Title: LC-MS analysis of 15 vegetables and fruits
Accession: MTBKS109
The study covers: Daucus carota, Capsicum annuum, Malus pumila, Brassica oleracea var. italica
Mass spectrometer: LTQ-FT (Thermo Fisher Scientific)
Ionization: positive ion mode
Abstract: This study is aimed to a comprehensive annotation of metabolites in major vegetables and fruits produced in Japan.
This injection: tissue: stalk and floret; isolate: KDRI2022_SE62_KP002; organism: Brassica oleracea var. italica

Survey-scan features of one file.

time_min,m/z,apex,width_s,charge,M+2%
31.92,428.097,2.9e4,31,-,-
31.92,288.191,2.0e4,17,-,-
31.99,318.165,7.8e4,25,-,-
31.99,348.177,5.0e4,39,-,-
31.99,483.209,4.1e4,25,-,-
31.99,552.227,2.0e4,34,-,-
31.99,389.199,1.7e4,34,-,-
32.07,1305.361,5.8e4,18,-,-
32.07,281.099,5.4e4,22,-,-
32.07,320.124,1.8e4,30,-,-
32.15,611.161,1.2e5,23,1,-
32.15,376.172,2.1e4,18,-,-
32.22,332.181,4.1e4,39,-,-
32.22,302.207,3.0e4,18,-,-
32.22,441.919,1.4e4,27,-,-
32.22,502.246,1.0e4,41,-,-
32.30,474.173,3.8e4,30,-,-
32.30,392.148,2.5e4,30,-,-
32.37,935.265,9.2e4,16,1,-
32.37,570.276,4.8e4,24,-,-
32.37,411.140,4.3e4,34,-,-
32.37,286.176,1.9e4,24,-,-
32.37,736.531,1.4e4,45,-,-
32.43,374.228,3.3e4,19,-,-
32.43,532.158,2.1e4,32,-,-
32.43,198.185,1.4e4,158,-,-
32.43,362.191,1.4e4,24,-,-
32.43,339.106,1.4e4,57,-,-
32.43,390.187,1.1e4,19,-,-
32.49,253.118,5.5e4,21,-,-
32.49,487.143,4.7e4,17,-,-
32.49,553.298,2.6e4,23,-,-
32.49,417.234,1.9e4,18,-,-
32.49,293.116,1.4e4,14,-,-
32.54,609.275,3.1e4,27,-,-
32.54,318.118,3.0e4,24,-,-
32.54,363.106,1.7e4,20,-,-
32.60,536.128,7.5e4,16,-,-
32.60,1143.305,5.4e4,25,1,-
32.60,260.160,2.5e4,16,-,-
32.60,501.032,1.5e4,37,-,-
32.60,380.179,1.3e4,13,-,-
32.65,621.280,2.1e4,16,-,-
32.65,746.204,2.0e4,17,-,-
32.65,369.116,1.4e4,44,-,-
32.65,555.310,1.3e4,13,-,-
32.65,347.131,1.3e4,16,-,-
32.70,370.207,6.2e4,24,-,-
32.70,280.129,6.0e4,25,-,-
32.70,479.118,4.6e4,18,-,-
32.70,747.087,3.1e4,55,-,-
32.70,800.122,3.1e4,20,-,-
32.70,324.207,3.0e4,247,-,-
32.70,325.149,3.0e4,16,-,-
32.70,449.107,2.8e4,22,-,-
32.70,467.030,2.1e4,26,-,-
32.70,304.186,2.0e4,17,-,-
32.75,965.278,8.4e4,13,-,-
32.75,231.170,5.6e4,41,-,-
32.75,367.150,3.1e4,26,-,-
32.75,290.171,3.0e4,18,-,-
32.75,611.160,1.9e4,20,-,-
32.75,751.767,1.6e4,52,-,-
32.83,294.145,1.0e5,20,1,-
32.83,376.171,4.6e4,24,-,-
32.91,490.210,8.7e4,17,-,-
32.91,346.233,2.6e4,17,-,-
32.91,1124.109,1.5e4,57,-,-
32.91,325.210,1.1e4,43,-,-
32.98,403.218,4.6e4,17,-,-
32.98,261.144,4.4e4,21,-,-
32.98,490.161,4.3e4,17,-,-
32.98,455.249,2.4e4,21,-,-
32.98,446.019,1.5e4,38,-,-
33.04,422.060,1.2e5,46,1,-
33.04,616.086,1.1e5,21,-,-
33.04,536.128,1.0e5,17,1,-
33.04,875.210,1.0e5,22,-,-
33.04,360.212,8.0e4,22,-,-
33.04,763.158,6.5e4,26,-,-
33.04,390.187,3.6e4,21,-,-
33.04,307.168,3.2e4,22,-,-
33.04,964.819,3.1e4,60,-,-
33.04,475.980,3.1e4,26,-,-
33.04,618.082,2.6e4,12,-,-
33.04,439.085,2.2e4,37,-,-
33.04,456.114,1.8e4,46,-,-
33.04,180.051,1.7e4,38,-,-
33.04,281.099,1.5e4,17,-,-
33.11,332.181,3.6e4,26,-,-
33.11,517.155,2.8e4,26,-,-
33.11,1120.619,1.8e4,44,-,-
33.18,362.192,4.9e4,22,-,-
33.18,372.129,4.0e4,33,-,-
33.18,503.146,3.3e4,22,-,-
33.18,562.953,1.5e4,32,-,-
33.27,786.163,1.1e5,32,1,-
33.27,393.585,2.8e4,27,-,-
33.35,876.217,1.3e5,24,1,-
33.35,730.349,1.3e5,15,-,-
33.35,859.212,9.9e4,17,-,-
33.35,649.199,8.6e4,20,1,-
33.35,235.117,2.1e4,20,-,-
33.35,417.236,2.1e4,25,-,-
33.35,373.151,2.1e4,27,-,-
33.44,235.144,3.9e4,17,-,-
33.44,171.076,1.8e4,74,-,-
33.44,959.675,1.7e4,27,-,-
33.44,670.706,1.7e4,175,-,-
33.44,163.039,1.6e4,25,-,-
33.44,520.179,1.6e4,29,-,-
33.51,487.144,9.1e4,23,1,-
33.51,374.228,8.7e4,23,-,-
33.51,726.224,4.2e4,30,-,-
33.51,267.134,3.9e4,15,-,-
33.51,351.166,2.7e4,23,-,-
33.51,709.555,2.6e4,10,-,-
33.51,437.116,2.1e4,18,-,-
33.56,391.284,1.7e4,103,-,-
33.60,633.201,9.1e4,16,1,-
33.60,531.170,5.9e4,17,-,-
33.60,328.139,4.6e4,17,-,-
33.60,280.129,4.2e4,17,-,-
33.60,237.123,2.6e4,16,-,-
33.60,591.465,2.3e4,17,-,-
33.66,310.139,1.6e4,16,-,-
33.72,652.559,1.2e5,16,-,-
33.72,1127.308,4.8e4,14,-,-
33.72,262.119,1.9e4,14,-,-
33.78,346.233,3.6e4,14,-,-
33.83,627.156,1.3e5,14,-,-
33.89,919.328,9.1e4,13,-,-
33.89,660.275,6.3e4,13,-,-
33.95,295.129,7.1e4,23,-,-
33.95,281.112,5.4e4,17,-,-
33.95,286.176,5.1e4,31,-,-
33.95,671.535,2.7e4,36,-,-
34.01,610.559,7.4e4,23,-,-
34.07,959.671,9.1e4,26,-,-
34.07,261.145,8.1e4,23,-,-
34.07,613.689,7.2e4,31,-,-
34.07,1124.112,7.1e4,31,-,-
34.07,595.372,7.1e4,29,-,-
34.07,676.601,6.5e4,28,-,-
34.12,593.195,1.0e5,18,-,-
34.17,614.044,3.2e4,25,-,-
34.21,1223.412,1.2e5,8,-,-
34.26,1097.292,7.5e4,11,-,-
34.30,465.102,7.6e4,11,-,-
34.30,344.181,4.3e4,15,-,-
34.46,515.132,1.0e5,25,-,-
34.46,671.383,4.0e4,16,-,-
34.46,327.107,2.8e4,16,-,-
34.46,328.223,1.6e4,13,-,-
34.52,773.212,6.0e4,16,1,-
34.52,402.175,3.6e4,13,-,-
34.52,679.149,3.3e4,13,-,-
34.52,300.192,3.0e4,22,-,-
34.52,611.160,2.2e4,13,-,-
34.56,848.198,6.3e4,24,-,-
34.56,326.207,4.0e4,18,-,-
34.56,563.826,2.3e4,21,-,-
34.56,281.113,1.6e4,22,-,-
34.62,622.283,6.8e4,17,-,-
34.62,1126.643,3.7e4,15,1,-
34.62,166.086,1.7e4,34,-,-
34.62,611.951,1.0e4,22,-,-
34.71,627.361,5.4e4,19,-,-
34.71,656.203,3.7e4,31,-,-
34.87,653.158,7.6e4,25,1,-
34.87,367.096,3.9e4,44,-,-
34.87,1266.246,3.0e4,24,-,-
34.87,816.161,1.8e4,41,-,-
34.87,675.325,1.2e4,21,-,-
34.92,583.332,1.2e5,14,2,-
34.92,468.091,6.2e4,14,-,-
34.92,614.738,4.5e4,35,-,-
34.92,836.200,4.3e4,38,-,-
34.92,371.126,4.2e4,38,-,-
34.92,613.799,3.6e4,37,-,-
34.92,821.172,3.2e4,12,-,-
34.92,614.147,3.2e4,38,-,-
34.92,573.198,1.8e4,22,-,-
34.92,287.221,1.2e4,87,-,-
34.97,204.087,4.1e4,28,-,-
34.97,234.097,2.4e4,16,-,-
34.97,580.163,2.1e4,38,-,-
34.97,538.115,1.6e4,34,-,-
34.97,471.153,1.2e4,17,-,-
35.00,409.205,2.0e4,37,-,-
35.00,295.164,1.8e4,11,-,-
35.04,971.304,8.3e4,20,1,-
35.04,422.022,2.2e4,20,-,-
35.04,318.153,1.8e4,11,-,-
35.09,451.175,3.1e4,17,-,-
35.09,328.139,2.5e4,15,-,-
35.14,288.191,3.3e4,18,-,-
35.14,351.166,1.8e4,16,-,-
35.18,539.306,1.2e5,16,2,-
35.18,748.641,3.7e4,72,-,-
